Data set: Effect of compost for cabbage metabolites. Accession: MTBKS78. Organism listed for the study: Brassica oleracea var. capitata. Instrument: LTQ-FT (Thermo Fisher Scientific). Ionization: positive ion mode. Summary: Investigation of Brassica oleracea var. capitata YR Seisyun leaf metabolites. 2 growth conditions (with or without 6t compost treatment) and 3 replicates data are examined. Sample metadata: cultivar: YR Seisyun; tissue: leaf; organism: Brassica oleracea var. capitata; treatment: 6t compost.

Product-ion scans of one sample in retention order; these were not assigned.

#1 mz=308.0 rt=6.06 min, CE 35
280.0 999 | 244.1 935 | 266.0 540 | 202.0 280 | 245.1 150 | 209.1 89 | 175.0 83 | 208.1 68 | 180.1 33 | 238.1 23 | 222.9 21

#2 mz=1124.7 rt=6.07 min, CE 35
1066.6 999 | 1065.6 730 | 1106.6 255 | 1105.7 171 | 995.6 69 | 994.6 65 | 1038.7 46 | 1096.7 34 | 864.5 29 | 1095.5 26 | 1037.6 25

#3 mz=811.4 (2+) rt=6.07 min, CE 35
737.0 999 | 736.3 749 | 680.5 474 | 679.8 348 | 788.2 336 | 1164.6 244 | 1165.6 197 | 722.7 178 | 666.1 163 | 1065.5 114 | 793.2 112 | 801.9 100 | 789.1 89 | 1221.6 81 | 723.5 81 | 994.5 80 | 1222.7 75 | 1066.5 71 | 1166.7 67 | 738.0 58 | 794.2 54 | 308.1 45 | 456.1 44 | 995.4 42 | 667.1 42 | 1223.7 35 | 538.3 34 | 728.3 33 | 727.6 31 | 439.1 29 | 681.5 28 | 1359.8 25 | 609.1 23 | 657.7 22 | 555.4 21

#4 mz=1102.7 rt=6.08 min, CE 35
665.3 999 | 666.3 337 | 647.3 300 | 1084.5 238 | 1083.6 195 | 485.3 165 | 1043.4 145 | 486.3 127 | 1044.5 125 | 648.4 118 | 892.4 93 | 607.3 87 | 339.1 72 | 891.4 58 | 504.4 47 | 598.4 45 | 971.6 39 | 970.5 38 | 988.5 31 | 834.4 30 | 372.2 30 | 859.4 28 | 391.3 28 | 1074.6 27 | 632.3 26 | 357.1 26 | 514.3 26 | 989.6 25 | 608.4 24 | 745.4 24 | 536.4 23 | 599.3 21 | 893.4 21

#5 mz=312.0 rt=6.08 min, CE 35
284.1 999 | 269.9 586 | 246.1 578 | 248.1 324 | 203.9 202 | 283.2 164 | 247.1 150 | 206.1 85 | 211.1 57 | 177.0 51 | 249.2 51 | 245.1 42 | 209.3 42 | 210.2 42 | 179.1 40 | 205.2 32 | 208.2 29 | 217.9 22

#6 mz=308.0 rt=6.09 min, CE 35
280.0 999 | 244.0 840 | 266.0 578 | 202.0 275 | 245.2 109 | 175.1 108 | 209.2 77 | 208.1 41 | 240.0 21 | 238.0 20

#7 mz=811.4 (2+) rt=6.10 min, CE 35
737.0 999 | 736.3 750 | 680.5 459 | 679.8 377 | 788.1 272 | 1164.5 243 | 666.1 187 | 1165.6 160 | 722.6 151 | 1065.4 105 | 1221.7 101 | 1066.5 94 | 801.8 82 | 723.4 81 | 793.4 81 | 1222.6 78 | 789.0 75 | 792.8 71 | 794.0 66 | 1166.7 61 | 994.4 51 | 666.9 51 | 728.0 47 | 308.2 45 | 737.9 40 | 995.6 39 | 456.1 35 | 626.3 29 | 727.4 26 | 1223.6 25 | 681.5 24 | 421.2 23 | 714.2 22 | 439.2 22 | 538.4 21

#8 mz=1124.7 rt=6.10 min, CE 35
1065.7 999 | 1066.6 986 | 1105.7 224 | 1106.7 218 | 994.6 72 | 995.6 66 | 1038.7 43 | 1096.8 37 | 1037.6 27 | 1095.7 24 | 863.5 21

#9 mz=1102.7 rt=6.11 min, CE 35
665.2 999 | 666.3 385 | 647.3 248 | 485.2 196 | 1084.7 183 | 1083.6 175 | 648.4 153 | 1044.5 132 | 486.3 119 | 1043.4 92 | 607.3 90 | 891.6 76 | 892.5 70 | 504.2 66 | 339.2 63 | 970.5 58 | 989.5 41 | 971.5 40 | 893.5 39 | 487.2 35 | 391.3 33 | 745.4 27 | 598.4 26 | 1074.6 26 | 835.3 25 | 536.3 25 | 834.5 24 | 632.3 24 | 608.5 24 | 633.3 22 | 599.6 22 | 833.6 22 | 619.4 21 | 874.6 21

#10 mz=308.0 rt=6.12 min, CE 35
280.0 999 | 244.0 850 | 266.0 467 | 202.1 225 | 245.2 130 | 209.2 70 | 208.1 55 | 175.1 42 | 180.2 40 | 223.1 29 | 216.1 24

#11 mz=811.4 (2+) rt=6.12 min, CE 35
736.6 999 | 680.6 324 | 679.9 307 | 737.5 184 | 1164.5 168 | 788.6 149 | 666.1 138 | 722.7 136 | 1165.6 110 | 794.0 77 | 787.8 75 | 1065.5 67 | 793.2 60 | 1221.7 57 | 1222.6 53 | 1066.5 48 | 802.1 45 | 1166.6 45 | 308.2 39 | 727.6 38 | 994.5 35 | 723.6 30 | 666.9 30 | 538.3 24 | 728.4 24

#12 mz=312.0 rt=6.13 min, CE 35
283.9 999 | 269.9 577 | 246.0 559 | 248.1 284 | 204.1 240 | 247.1 141 | 206.0 91 | 211.1 54 | 179.0 50 | 210.1 48 | 249.1 36 | 182.1 34 | 177.1 29 | 227.0 26 | 242.0 26 | 208.1 25 | 209.2 24

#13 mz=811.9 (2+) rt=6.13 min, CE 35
737.0 999 | 680.3 338 | 681.0 151 | 1165.5 133 | 788.4 131 | 666.6 90 | 793.7 89 | 722.9 89 | 789.1 85 | 738.0 78 | 1164.5 70 | 1166.5 64 | 1066.6 61 | 1222.7 61 | 802.2 60 | 728.1 53 | 723.6 49 | 1065.5 42 | 666.0 41 | 1223.6 29 | 995.5 29 | 1221.7 24 | 794.7 22

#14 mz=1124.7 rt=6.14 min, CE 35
1066.7 999 | 1065.6 979 | 1106.7 256 | 1105.7 222 | 995.6 78 | 994.5 71 | 1096.8 43 | 1038.7 42 | 1095.8 37 | 1037.7 30 | 898.5 22 | 863.6 20

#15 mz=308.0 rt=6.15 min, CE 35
280.1 999 | 244.0 856 | 266.0 538 | 202.1 283 | 245.2 124 | 175.1 85 | 209.1 83 | 208.1 82 | 238.0 27 | 223.0 25 | 180.1 24 | 216.1 22

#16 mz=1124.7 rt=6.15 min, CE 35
1066.6 999 | 1065.6 711 | 1106.7 257 | 1105.7 161 | 995.7 69 | 994.6 53 | 1038.7 39 | 1096.7 36 | 864.6 26 | 1095.7 23 | 863.6 20 | 1062.8 20

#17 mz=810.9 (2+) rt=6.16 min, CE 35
736.3 999 | 737.0 986 | 680.0 971 | 788.1 361 | 722.7 250 | 1164.6 233 | 1165.6 176 | 793.5 170 | 1065.5 147 | 1221.6 140 | 665.8 128 | 1222.6 106 | 727.9 100 | 666.5 97 | 681.0 84 | 773.4 84 | 994.4 79 | 1066.5 75 | 792.8 65 | 456.2 49 | 780.3 48 | 801.8 46 | 995.5 40 | 993.1 39 | 1166.6 36 | 538.2 36 | 788.9 29 | 421.3 28 | 766.4 26 | 682.4 26 | 555.4 26 | 439.3 24 | 626.3 24 | 1358.6 23 | 794.4 22 | 308.2 22

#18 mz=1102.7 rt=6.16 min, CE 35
666.2 999 | 665.3 900 | 1084.4 677 | 1044.3 431 | 648.3 351 | 647.1 340 | 485.3 321 | 486.3 318 | 892.4 216 | 487.2 177 | 599.5 125 | 608.3 111 | 633.3 105 | 893.5 103 | 989.6 90 | 971.5 86 | 339.3 82 | 607.4 69 | 1074.5 67 | 536.1 64 | 632.3 57 | 940.5 56 | 713.5 47 | 373.2 46 | 834.4 43 | 778.4 41 | 340.4 40 | 438.1 39 | 504.4 36 | 391.4 36 | 638.3 35 | 717.2 34 | 859.8 33 | 730.6 31 | 1043.2 30 | 970.6 30

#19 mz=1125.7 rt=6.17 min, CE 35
1067.7 999 | 1066.7 340 | 1107.2 239 | 1107.9 235 | 1039.6 96 | 475.3 54 | 1097.8 53 | 1079.5 48 | 900.8 43 | 995.3 42 | 864.6 37 | 900.0 35 | 1023.9 33 | 996.4 23 | 954.9 23 | 1108.9 22 | 1068.6 21 | 820.7 20

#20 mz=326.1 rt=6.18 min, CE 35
289.9 999 | 272.2 339 | 282.1 180 | 289.0 142 | 259.7 138 | 254.0 111 | 163.0 105 | 308.1 96 | 269.3 86 | 164.0 64 | 127.1 50 | 264.2 49 | 258.7 49 | 146.1 47 | 145.1 39 | 248.1 38 | 268.3 31 | 271.5 29 | 200.2 27 | 224.0 26 | 128.1 24 | 218.0 23

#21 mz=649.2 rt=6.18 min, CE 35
325.1 999 | 288.2 820 | 411.2 431 | 304.2 289 | 486.6 217 | 571.3 122

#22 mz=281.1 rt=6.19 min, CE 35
217.1 999 | 152.0 52

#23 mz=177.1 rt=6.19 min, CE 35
134.0 999 | 61.1 260

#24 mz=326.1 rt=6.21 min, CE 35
289.8 999 | 272.0 303 | 282.1 159 | 254.0 108 | 259.9 101 | 269.3 74 | 162.9 61 | 164.0 57 | 308.2 56 | 268.5 48 | 288.5 46 | 264.2 45 | 146.1 41 | 145.2 40 | 224.1 39 | 248.2 32 | 259.0 27 | 127.2 23 | 230.1 22 | 128.1 20

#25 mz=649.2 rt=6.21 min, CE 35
325.0 999 | 606.4 699 | 631.3 533 | 603.7 452 | 411.3 422 | 373.5 305 | 349.3 295 | 195.1 265 | 210.7 232

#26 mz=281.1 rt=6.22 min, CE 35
217.1 999 | 152.1 58

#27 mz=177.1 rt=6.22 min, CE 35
134.0 999 | 61.2 267

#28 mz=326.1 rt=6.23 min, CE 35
289.9 999 | 272.0 266 | 289.1 221 | 282.1 145 | 259.9 143 | 269.3 131 | 308.0 92 | 254.0 87 | 164.1 75 | 163.0 58 | 145.9 52 | 264.1 49 | 145.0 49 | 247.9 48 | 127.1 43 | 258.9 40 | 128.2 37 | 223.9 30 | 253.4 27 | 218.0 25 | 270.4 24

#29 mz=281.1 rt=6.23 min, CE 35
217.2 999 | 152.0 62

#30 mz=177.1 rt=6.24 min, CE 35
134.1 999 | 61.2 239

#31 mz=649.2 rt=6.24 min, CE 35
631.4 999 | 564.8 248 | 450.9 178

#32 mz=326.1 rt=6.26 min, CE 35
289.8 999 | 272.0 277 | 282.0 174 | 269.3 163 | 259.7 130 | 308.1 102 | 254.1 69 | 163.1 61 | 127.2 53 | 268.3 52 | 164.0 51 | 128.2 37 | 146.0 36 | 145.0 36 | 258.7 35 | 270.3 28 | 264.1 21

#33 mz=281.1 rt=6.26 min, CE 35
217.1 999 | 152.1 42

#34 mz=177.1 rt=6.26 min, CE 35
134.1 999 | 61.1 263

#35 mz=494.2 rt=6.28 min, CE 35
152.1 999 | 475.7 165 | 314.0 84 | 313.4 81 | 291.2 47 | 331.7 44 | 232.5 37 | 373.3 24

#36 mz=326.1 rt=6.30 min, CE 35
289.8 999 | 272.1 236 | 282.1 211 | 259.9 141 | 269.2 127 | 253.9 119 | 308.1 108 | 288.7 97 | 163.0 74 | 270.3 65 | 164.0 63 | 146.1 40 | 258.8 32 | 194.0 30 | 127.1 29 | 242.0 27 | 128.1 24 | 145.0 24

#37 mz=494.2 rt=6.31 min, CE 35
152.1 999 | 475.6 147 | 331.7 109 | 313.9 104 | 291.1 27 | 274.3 21

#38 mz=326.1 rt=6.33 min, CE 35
289.8 999 | 272.0 333 | 282.1 148 | 269.2 134 | 289.0 132 | 162.9 99 | 254.2 93 | 259.9 92 | 308.0 89 | 259.0 65 | 268.2 51 | 270.3 50 | 127.2 47 | 164.0 45 | 145.0 41 | 128.1 37 | 248.1 36 | 146.0 30 | 224.2 26 | 212.2 21

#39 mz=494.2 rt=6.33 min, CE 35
152.1 999 | 476.1 83 | 313.5 59 | 314.2 58 | 475.4 55 | 331.5 42 | 332.1 24 | 362.6 22

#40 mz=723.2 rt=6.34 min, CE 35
314.3 999 | 336.4 539 | 470.8 430 | 681.3 411 | 561.5 277 | 667.0 261 | 590.5 205 | 380.9 127
